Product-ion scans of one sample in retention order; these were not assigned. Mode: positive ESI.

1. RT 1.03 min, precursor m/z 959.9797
179.018 100
680.641 94
748.222 82
779.657 80
788.596 98
792.385 86
804.131 92
824.771 78
842.353 73
874.092 73
902.653 80
951.968 80
957.996 59

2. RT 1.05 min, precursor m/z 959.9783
133.994 9
477.897 9
688.127 6
752.180 6
785.258 9
800.129 8
800.213 11
811.926 6
815.520 6
823.239 7
825.262 6
829.647 6
957.994 6
959.968 100

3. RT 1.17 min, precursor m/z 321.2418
51.896 7
134.977 6
145.105 7
162.974 100
163.979 9
164.968 9
167.967 7
180.981 18
181.088 6
201.036 6
240.988 48
241.983 9
242.989 13
303.043 6

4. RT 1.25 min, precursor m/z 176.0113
97.995 100
99.987 12
100.080 12
101.005 49
106.999 75
108.002 18
116.004 50
117.003 11
125.013 11
134.962 11
137.002 74
137.998 23
146.007 58
147.003 18

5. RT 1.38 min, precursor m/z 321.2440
103.127 10
162.974 100
163.970 8
164.969 8
166.966 7
180.980 33
183.981 9
192.903 9
217.190 7
239.982 8
240.986 52
241.217 8
242.984 15
263.029 9

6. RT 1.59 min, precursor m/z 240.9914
90.934 6
130.086 6
149.967 5
162.974 100
163.978 10
164.973 9
165.987 5
176.001 6
178.127 6
179.981 6
180.983 21
221.162 6
222.015 5
234.063 6

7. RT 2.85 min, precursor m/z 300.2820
133.010 47
133.097 52
137.094 56
141.093 47
162.972 62
171.129 96
205.058 48
222.086 47
223.946 78
233.071 79
255.085 100
257.248 62
261.184 50
281.133 47

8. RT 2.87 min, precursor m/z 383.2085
113.099 7
121.066 6
251.132 8
270.057 6
273.071 8
303.075 13
307.145 11
316.177 7
334.151 6
337.165 14
351.148 6
363.170 11
381.188 47
383.204 100

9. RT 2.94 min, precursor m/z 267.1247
110.986 50
123.080 86
149.097 50
171.121 59
209.080 57
225.059 51
228.007 54
228.096 51
229.070 57
233.148 61
245.042 62
251.122 59
265.140 100
265.181 55

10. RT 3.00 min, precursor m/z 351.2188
113.067 8
164.093 7
165.026 6
165.094 8
261.144 7
268.111 6
272.217 7
277.217 6
291.136 6
314.135 6
332.331 6
349.121 8
349.198 28
351.214 100

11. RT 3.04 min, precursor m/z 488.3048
139.077 7
188.094 7
249.107 9
255.118 100
256.128 10
282.076 6
293.167 7
373.212 7
407.117 7
407.158 7
413.260 9
427.093 7
486.257 7
488.298 72

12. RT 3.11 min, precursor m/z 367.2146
157.107 27
167.068 39
195.098 37
205.083 32
207.097 39
218.071 27
281.142 34
288.145 27
289.141 35
293.221 27
319.148 89
321.166 98
338.063 29
365.193 100

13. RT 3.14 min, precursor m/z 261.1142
117.077 83
121.067 92
136.952 81
139.002 76
169.017 84
183.043 100
183.122 76
184.130 78
186.142 86
192.061 81
201.086 95
204.981 86
221.073 92
235.124 84

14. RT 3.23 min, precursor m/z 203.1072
132.031 8
134.980 8
151.043 8
162.973 24
163.966 9
169.074 8
172.021 7
175.075 8
175.115 8
191.080 8
195.917 7
200.089 9
201.130 8
203.105 100

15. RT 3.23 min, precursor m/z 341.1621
145.104 9
152.087 9
162.978 8
179.110 8
209.146 9
213.076 13
240.232 12
252.166 8
265.144 13
281.101 8
339.175 15
339.218 9
339.249 18
341.157 100

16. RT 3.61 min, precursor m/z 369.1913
136.994 20
145.107 20
207.208 52
208.219 20
225.221 27
235.206 23
247.176 19
253.213 100
254.221 19
265.138 29
267.127 28
291.167 22
309.175 27
367.202 28

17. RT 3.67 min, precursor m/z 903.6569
309.173 26
310.179 5
327.185 29
328.188 7
345.195 15
561.383 8
579.392 39
580.396 15
597.402 37
598.403 15
615.413 100
616.417 47
617.420 7
619.405 5

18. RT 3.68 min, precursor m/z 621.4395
225.225 2
311.220 6
312.221 2
315.191 39
316.194 7
327.176 2
331.185 5
333.202 100
334.207 18
335.212 3
566.408 2

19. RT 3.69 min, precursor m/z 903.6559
309.174 31
327.184 36
328.185 8
345.194 9
346.195 5
561.377 8
579.392 31
580.396 10
581.400 4
597.402 29
598.407 11
615.413 100
616.417 37
617.419 11

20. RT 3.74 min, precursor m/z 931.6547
315.189 46
316.193 9
333.201 100
334.205 22
335.207 8
353.158 13
355.182 14
603.371 17
607.397 10
625.404 14
640.386 11
643.412 96
644.417 40
645.421 15

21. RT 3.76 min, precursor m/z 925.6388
333.214 6
351.155 5
367.186 5
579.414 5
601.375 22
602.371 6
637.398 10
638.408 7
640.387 6
643.406 6
789.986 8
922.012 100
923.011 32
924.029 6

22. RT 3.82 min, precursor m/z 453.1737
131.070 8
209.096 9
217.058 10
225.223 8
234.096 8
287.828 8
308.708 10
345.032 8
355.142 8
370.954 9
373.169 19
404.203 9
405.201 11
453.168 100

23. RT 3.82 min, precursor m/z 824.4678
269.135 6
309.167 4
331.142 4
389.290 4
410.250 57
411.254 10
413.254 6
437.191 100
438.193 32
439.198 6
440.205 4
453.166 6
745.409 4
751.398 4

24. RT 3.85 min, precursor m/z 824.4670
164.109 7
259.895 7
269.132 6
295.126 7
303.153 6
357.054 6
357.118 6
406.222 7
410.250 38
411.249 20
437.191 100
438.193 11
453.169 7
755.994 7

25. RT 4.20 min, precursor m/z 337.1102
125.060 18
160.929 18
173.130 16
222.054 20
225.029 17
255.887 17
265.141 17
293.119 17
297.995 16
317.123 16
317.209 16
321.160 16
335.217 100
335.269 16

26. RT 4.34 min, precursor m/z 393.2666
111.024 72
115.082 78
123.098 72
149.060 100
150.066 74
163.151 71
239.240 78
245.056 81
267.161 76
289.190 71
313.035 72
335.185 93
391.180 81
391.233 76

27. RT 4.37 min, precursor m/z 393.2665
115.075 11
161.068 9
179.074 11
205.917 9
215.118 10
250.159 10
314.202 9
323.073 9
364.676 12
365.147 14
376.217 10
390.309 9
391.219 12
393.263 100

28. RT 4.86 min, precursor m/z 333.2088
135.118 5
152.086 7
205.118 7
207.100 13
207.122 6
245.158 5
246.158 100
247.163 24
261.119 4
263.160 6
278.146 8
287.163 17
292.210 4
313.176 5

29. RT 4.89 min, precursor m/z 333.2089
166.098 10
205.121 14
206.126 19
207.100 31
221.120 7
245.152 9
246.160 100
247.160 26
287.164 30
288.169 8
315.196 8
316.199 9
331.162 12
331.188 8

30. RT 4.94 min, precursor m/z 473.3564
243.144 4
289.209 4
289.707 7
291.161 5
295.211 13
304.216 26
304.718 17
313.220 26
313.719 10
322.227 100
322.727 44
323.228 13
323.727 4
324.723 4

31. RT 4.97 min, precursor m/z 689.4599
263.172 3
309.173 34
310.175 9
325.233 5
327.184 18
328.190 4
345.197 3
369.192 7
387.205 100
388.210 25
389.206 5
405.221 10
428.230 4
611.409 6

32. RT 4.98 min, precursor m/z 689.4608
291.163 5
309.173 27
310.177 7
325.232 3
327.182 15
328.184 4
345.191 3
369.192 3
370.199 3
387.205 100
388.208 27
389.206 7
405.212 7
579.389 3

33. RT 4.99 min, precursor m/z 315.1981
91.055 46
149.057 54
162.096 56
163.006 42
171.103 70
181.052 47
217.192 44
291.159 47
292.156 45
296.227 100
305.206 41
308.201 44
309.178 66
313.180 40

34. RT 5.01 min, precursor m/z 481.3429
207.208 16
236.212 17
253.210 19
312.199 39
312.698 16
321.208 28
329.208 20
330.213 100
330.716 44
331.213 55
357.174 31
377.178 14
388.188 19
403.181 21

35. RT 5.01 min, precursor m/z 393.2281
84.106 10
207.103 13
235.136 19
250.151 10
265.199 11
289.175 15
317.165 12
318.314 13
322.223 12
325.236 100
326.153 11
329.171 14
347.209 15
361.990 14

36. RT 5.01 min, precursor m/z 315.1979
95.086 11
133.107 11
153.094 22
211.068 13
217.197 11
228.136 12
245.154 13
287.220 23
296.226 29
296.732 20
299.204 15
308.704 22
313.205 14
315.193 100

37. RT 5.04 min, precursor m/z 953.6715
229.076 28
251.096 41
291.127 26
331.157 100
349.169 51
355.188 25
367.178 28
553.340 51
554.343 31
593.372 35
601.375 44
633.407 64
651.413 69
652.425 32

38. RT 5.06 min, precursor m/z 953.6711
251.099 52
269.107 48
291.128 32
331.157 100
332.157 48
349.168 61
513.307 31
553.342 49
593.374 35
601.376 52
633.403 61
651.411 69
652.413 39
657.429 31

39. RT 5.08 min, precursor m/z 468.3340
180.106 12
304.216 24
304.716 19
309.171 22
313.220 29
314.228 16
314.729 18
317.202 17
317.707 27
322.226 100
322.729 51
323.230 12
324.227 14
327.186 16

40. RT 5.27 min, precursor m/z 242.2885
101.962 31
104.922 33
105.073 36
147.947 28
162.973 100
176.040 30
179.991 31
180.983 30
184.021 26
198.118 31
202.042 26
208.173 30
219.988 36
230.112 39

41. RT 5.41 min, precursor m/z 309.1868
151.109 8
181.054 9
235.136 13
235.207 11
279.161 11
290.200 100
290.703 41
291.163 26
291.200 10
292.167 15
297.173 8
299.205 100
299.709 33
300.206 10

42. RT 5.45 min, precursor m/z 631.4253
293.209 100
294.212 25
295.215 3
361.196 28
362.200 6

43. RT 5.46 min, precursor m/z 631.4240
293.209 100
294.213 21
361.196 25
362.201 7

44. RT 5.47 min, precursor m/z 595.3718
235.202 8
274.171 7
309.177 14
310.181 10
323.218 20
325.234 100
325.275 10
326.158 10
326.239 22
425.814 8
459.329 7
459.824 7
461.254 7
461.769 11

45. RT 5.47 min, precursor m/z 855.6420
207.208 16
295.185 16
313.196 24
315.189 22
323.181 29
331.206 28
332.211 15
341.190 35
529.378 18
547.390 23
565.405 53
566.407 17
585.410 100
586.414 45

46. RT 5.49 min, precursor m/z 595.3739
286.162 8
290.194 9
293.213 10
299.185 10
304.186 8
309.172 16
323.219 44
325.162 8
325.234 100
326.241 26
327.190 20
425.317 12
425.817 10
481.222 9

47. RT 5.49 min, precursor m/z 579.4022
144.052 3
205.126 3
253.225 4
272.243 3
293.204 4
306.724 3
309.183 100
310.185 27
311.185 9
312.193 3
327.180 5
432.842 3
441.323 10
441.824 9

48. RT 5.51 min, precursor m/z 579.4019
65.050 2
164.101 2
179.070 3
253.166 2
253.217 2
268.020 2
293.210 3
299.209 2
306.213 3
309.183 100
310.184 26
311.184 7
358.744 2
441.327 15

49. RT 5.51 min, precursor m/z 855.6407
189.051 19
295.185 27
313.195 23
315.193 15
323.181 22
331.206 29
333.202 16
341.190 25
342.192 17
547.390 15
565.403 46
566.405 20
585.408 100
586.414 30

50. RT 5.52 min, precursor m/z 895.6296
291.162 7
309.174 63
310.177 12
327.184 30
328.186 10
355.180 36
356.184 9
373.189 17
561.381 9
579.389 20
580.397 7
625.399 100
626.403 24
627.407 12

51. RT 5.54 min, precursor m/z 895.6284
291.164 8
293.208 6
309.175 51
310.178 14
327.184 33
328.191 7
345.196 9
355.180 46
356.181 10
373.192 16
579.393 28
625.399 100
626.402 28
627.404 8

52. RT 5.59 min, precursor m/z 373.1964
97.018 4
100.042 4
101.004 4
187.006 4
190.962 4
246.169 4
269.172 4
293.209 100
294.211 19
295.214 8
311.678 4
333.737 4
355.180 4
371.253 4

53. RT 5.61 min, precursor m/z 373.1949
151.143 5
159.117 4
164.017 5
198.140 4
247.144 4
293.210 100
294.214 26
295.214 15
297.175 5
318.176 5
327.185 7
334.233 4
371.335 8
373.195 6

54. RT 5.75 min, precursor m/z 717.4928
283.143 7
291.162 6
309.171 12
310.174 10
313.218 7
323.133 7
327.183 24
339.247 6
401.220 100
402.223 32
419.234 9
490.336 7
558.340 6
625.430 13

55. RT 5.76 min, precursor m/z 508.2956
155.083 6
239.169 6
247.138 6
254.171 8
267.248 6
293.139 7
308.198 6
313.222 7
336.246 14
349.181 12
479.721 6
484.190 8
505.412 6
508.288 100

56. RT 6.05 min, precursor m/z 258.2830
95.104 5
123.082 5
147.099 5
149.053 5
151.114 5
170.022 5
179.964 8
190.078 5
211.026 7
218.118 5
226.971 6
256.113 5
256.300 78
258.279 100

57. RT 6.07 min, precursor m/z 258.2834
105.935 3
106.896 4
123.082 4
137.932 3
147.070 4
193.113 4
195.090 4
197.972 5
207.171 6
219.101 5
240.271 9
256.265 11
256.299 90
258.280 100

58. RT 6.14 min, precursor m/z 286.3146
137.129 51
141.084 57
144.102 59
155.140 81
162.978 57
172.060 56
181.018 52
188.113 50
225.220 56
264.137 64
266.943 54
267.069 52
268.167 52
284.293 100

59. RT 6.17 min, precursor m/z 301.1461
157.100 66
164.933 64
173.132 63
180.984 76
209.162 66
223.111 66
233.165 79
239.240 73
249.912 66
252.195 73
257.261 83
258.283 100
264.234 74
299.353 66

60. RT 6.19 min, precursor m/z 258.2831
98.069 15
129.093 11
131.093 16
149.012 15
150.166 12
162.968 12
168.063 15
199.147 13
201.124 12
215.989 11
233.086 16
256.119 11
256.262 11
256.301 100

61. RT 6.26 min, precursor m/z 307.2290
119.086 29
124.009 29
131.086 48
207.138 28
229.111 41
245.227 30
251.124 30
272.105 34
275.150 31
289.228 32
291.177 31
304.233 34
305.158 100
305.259 29

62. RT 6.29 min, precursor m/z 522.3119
98.057 5
144.102 11
179.088 5
257.111 4
260.084 5
276.160 16
293.208 4
368.054 5
375.144 5
439.258 5
461.148 6
489.478 5
494.514 5
522.305 100

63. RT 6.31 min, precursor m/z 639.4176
125.133 4
188.069 4
225.080 3
341.193 3
353.234 6
371.226 3
385.069 3
550.715 3
555.302 4
558.161 3
564.640 4
636.442 4
636.479 3
639.409 100

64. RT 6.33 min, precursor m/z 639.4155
106.075 4
133.083 4
170.788 6
209.032 5
223.066 5
235.093 4
320.124 4
353.232 12
353.266 5
401.120 4
513.277 4
553.294 5
618.348 4
639.408 100

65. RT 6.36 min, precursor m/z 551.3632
107.086 39
147.114 40
153.055 41
220.937 60
227.118 44
229.204 37
293.208 46
324.863 39
337.145 48
409.140 43
428.126 48
465.232 100
495.706 41
510.728 38

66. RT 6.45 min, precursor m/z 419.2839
149.044 45
253.169 48
285.957 46
297.270 54
320.167 55
320.224 48
330.400 51
339.315 47
350.887 95
353.238 100
384.206 57
385.182 60
410.227 56
416.292 55

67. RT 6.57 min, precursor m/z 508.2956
120.041 33
167.999 14
183.054 14
248.125 100
249.132 21
252.122 20
293.119 17
362.196 53
363.199 14
364.209 18
367.174 42
398.188 16
476.255 40
477.258 20

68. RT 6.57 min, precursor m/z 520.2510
158.057 58
184.049 63
212.088 55
227.166 63
249.151 53
264.283 53
367.177 52
441.270 52
480.493 66
480.982 59
498.497 100
517.312 76
517.376 67
518.386 66

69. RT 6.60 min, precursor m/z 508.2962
120.043 3
248.125 19
253.105 4
257.302 3
304.843 3
331.153 3
347.670 3
362.195 10
363.202 5
367.167 9
381.197 3
476.266 4
506.323 8
508.289 100

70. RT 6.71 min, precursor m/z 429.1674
115.072 55
144.884 66
226.949 100
231.224 61
265.216 59
311.267 57
348.221 56
349.066 55
361.202 55
367.208 57
387.180 59
392.210 59
405.248 55
411.308 60

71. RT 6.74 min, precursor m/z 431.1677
135.118 8
161.104 8
182.080 8
226.950 13
250.935 9
259.125 8
272.154 8
311.261 8
321.203 9
335.882 9
405.204 8
428.260 12
429.161 100
429.319 52

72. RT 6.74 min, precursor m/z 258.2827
89.980 8
119.086 7
124.999 7
136.968 7
161.928 8
162.133 8
189.184 9
196.140 9
197.128 7
207.184 7
218.971 8
256.158 7
256.314 8
258.279 100

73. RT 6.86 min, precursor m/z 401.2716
109.101 9
123.129 10
145.100 10
173.093 11
209.145 11
220.934 11
259.116 12
271.934 10
276.241 11
283.107 10
371.430 11
380.770 11
399.314 17
401.272 100

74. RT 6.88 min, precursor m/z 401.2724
85.992 4
97.064 5
150.061 4
152.010 5
159.079 4
247.147 5
296.304 5
335.262 4
343.208 4
350.372 5
354.332 4
383.103 4
399.302 7
401.267 100

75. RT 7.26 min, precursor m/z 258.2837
101.122 34
112.111 28
135.053 28
142.024 31
151.148 36
161.137 27
165.163 34
189.064 29
196.193 27
230.034 27
235.111 31
238.145 26
244.153 29
256.265 100

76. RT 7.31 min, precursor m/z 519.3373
171.025 14
217.196 24
235.094 100
253.121 14
287.129 18
441.342 15
447.025 15
451.129 14
475.111 16
477.319 15
477.370 16
489.306 14
503.298 16
517.371 22

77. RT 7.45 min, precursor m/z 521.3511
193.118 8
196.126 5
270.322 6
307.228 6
339.260 5
429.288 5
455.672 5
479.306 5
480.986 6
489.812 5
498.500 5
498.999 5
519.324 10
521.346 100

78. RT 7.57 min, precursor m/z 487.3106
152.109 3
153.093 4
175.038 2
195.101 2
217.082 4
235.095 23
236.098 3
404.143 3
406.178 2
468.405 9
469.407 4
484.386 3
485.296 3
487.303 100

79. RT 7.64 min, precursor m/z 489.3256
136.173 28
145.102 30
193.121 79
236.095 29
237.114 32
286.927 30
288.915 30
306.949 32
322.825 28
446.268 32
468.401 27
469.312 27
487.300 100
487.353 40

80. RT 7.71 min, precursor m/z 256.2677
72.974 3
91.057 3
97.075 4
176.006 3
177.910 3
187.003 3
189.080 3
189.167 4
194.019 3
195.129 3
195.920 3
207.178 3
237.108 3
256.264 100

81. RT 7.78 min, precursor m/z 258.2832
52.060 6
155.187 6
167.056 5
171.119 5
179.970 5
182.900 7
203.189 7
207.175 6
217.158 6
225.181 5
237.093 8
247.041 6
256.263 42
258.279 100

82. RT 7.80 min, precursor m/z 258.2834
101.948 7
109.065 9
143.995 7
151.194 8
185.976 8
217.114 7
219.051 7
229.126 7
240.276 7
245.246 7
256.122 7
256.262 21
256.305 8
258.280 100

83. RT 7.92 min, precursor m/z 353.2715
97.100 54
121.068 48
163.105 48
168.985 56
205.190 44
232.106 53
254.094 47
290.179 57
302.668 46
331.297 88
338.342 87
351.144 46
351.254 100
351.289 48

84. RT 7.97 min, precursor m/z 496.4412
102.948 9
107.081 10
153.092 8
158.971 9
161.966 10
181.141 11
226.949 18
294.849 11
301.271 10
308.329 12
325.319 19
494.337 9
494.568 67
496.434 100

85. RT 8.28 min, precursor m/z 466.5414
107.969 89
165.127 85
268.822 94
270.309 74
281.141 100
331.044 96
344.866 87
401.271 85
422.323 94
423.891 92
424.325 87
426.193 87
427.842 79
464.279 66

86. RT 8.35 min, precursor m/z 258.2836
105.902 9
135.113 6
141.124 5
159.116 7
170.030 7
173.058 5
176.913 5
207.174 6
232.925 5
240.278 7
256.129 6
256.263 14
256.294 5
258.281 100

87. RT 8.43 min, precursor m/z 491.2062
217.084 43
220.937 50
226.947 41
244.828 55
355.106 88
356.103 45
357.110 45
442.806 42
444.180 100
445.184 43
455.782 58
489.349 49
489.380 47
489.534 49

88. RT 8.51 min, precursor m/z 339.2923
121.101 7
169.195 9
179.143 10
218.862 10
301.319 7
336.779 9
337.106 33
337.188 5
339.288 100

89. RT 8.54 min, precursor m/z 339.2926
191.105 55
192.964 70
199.131 59
282.070 61
317.878 57
317.956 74
332.237 67
337.100 100
337.241 54

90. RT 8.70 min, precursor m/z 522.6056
142.941 93
158.971 85
251.144 98
265.226 88
270.309 76
275.042 70
320.872 54
385.261 61
394.373 71
433.203 70
496.859 66
518.816 100
519.864 61
520.443 75

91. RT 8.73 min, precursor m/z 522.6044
107.090 89
151.038 81
255.178 81
268.299 78
272.204 87
288.923 100
295.003 76
311.158 80
349.405 76
350.895 76
482.043 85
483.368 76
519.315 93
519.591 91

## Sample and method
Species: Cyanobacteria
Mass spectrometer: maXis
Preparation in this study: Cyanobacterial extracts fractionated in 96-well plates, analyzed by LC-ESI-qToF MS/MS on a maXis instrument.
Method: LC-ESI-qToF MS/MS, maXis
Title: Cyanobacteria
